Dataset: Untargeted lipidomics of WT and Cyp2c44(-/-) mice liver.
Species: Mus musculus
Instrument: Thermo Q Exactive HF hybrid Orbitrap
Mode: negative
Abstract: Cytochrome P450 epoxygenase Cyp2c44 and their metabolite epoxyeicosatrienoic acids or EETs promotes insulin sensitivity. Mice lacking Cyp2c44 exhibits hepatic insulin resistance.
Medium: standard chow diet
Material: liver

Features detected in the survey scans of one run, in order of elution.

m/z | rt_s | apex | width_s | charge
610.3154 | 195 | 4.7e5 | 9 | 1
333.2083 | 195 | 1.2e5 | 13 | -
291.1975 | 195 | 1.2e5 | 10 | -
315.1975 | 195 | 1.1e5 | 13 | -
529.3188 | 196 | 2.4e5 | 9 | 1
643.2895 | 198 | 1.5e5 | 9 | 1
295.2288 | 202 | 7.8e5 | 21 | 1
522.2634 | 202 | 8.8e5 | 9 | 1
233.1551 | 207 | 1.0e6 | 10 | 1
610.3149 | 207 | 1.5e5 | 8 | 1
544.2689 | 209 | 6.3e5 | 9 | 1
361.2395 | 209 | 5.8e5 | 9 | 1
474.2630 | 209 | 2.0e5 | 8 | -
586.3153 | 211 | 1.1e6 | 8 | 1
315.2549 | 211 | 9.8e5 | 10 | 1
311.1698 | 211 | 2.9e5 | 14 | 1
200.1197 | 211 | 1.4e5 | 220 | -
419.2199 | 211 | 1.1e5 | 10 | -
568.2684 | 212 | 1.2e6 | 10 | 1
363.2553 | 213 | 1.2e5 | 11 | -
522.2633 | 215 | 4.8e5 | 7 | 1
309.1751 | 215 | 1.7e5 | 8 | -
562.3153 | 216 | 1.1e6 | 12 | 1
339.2550 | 216 | 3.4e5 | 11 | 1
321.2208 | 216 | 2.4e5 | 10 | 1
389.2705 | 216 | 1.5e5 | 8 | 1
241.1813 | 216 | 1.5e5 | 11 | -
360.2224 | 217 | 6.0e5 | 9 | 1
475.3071 | 217 | 4.9e5 | 9 | 1
578.2890 | 217 | 3.4e5 | 7 | 1
459.2317 | 217 | 2.2e5 | 9 | 1
319.2287 | 218 | 7.8e5 | 10 | 1
429.3017 | 218 | 1.3e5 | 9 | 1
456.0656 | 218 | 1.2e5 | 6 | -
275.1657 | 219 | 9.1e5 | 9 | 1
555.2733 | 219 | 3.5e5 | 7 | 1
443.1539 | 219 | 2.5e5 | 11 | 1
442.1460 | 219 | 2.3e5 | 9 | -
379.2056 | 219 | 1.6e5 | 6 | -
405.2289 | 221 | 2.4e5 | 12 | 1
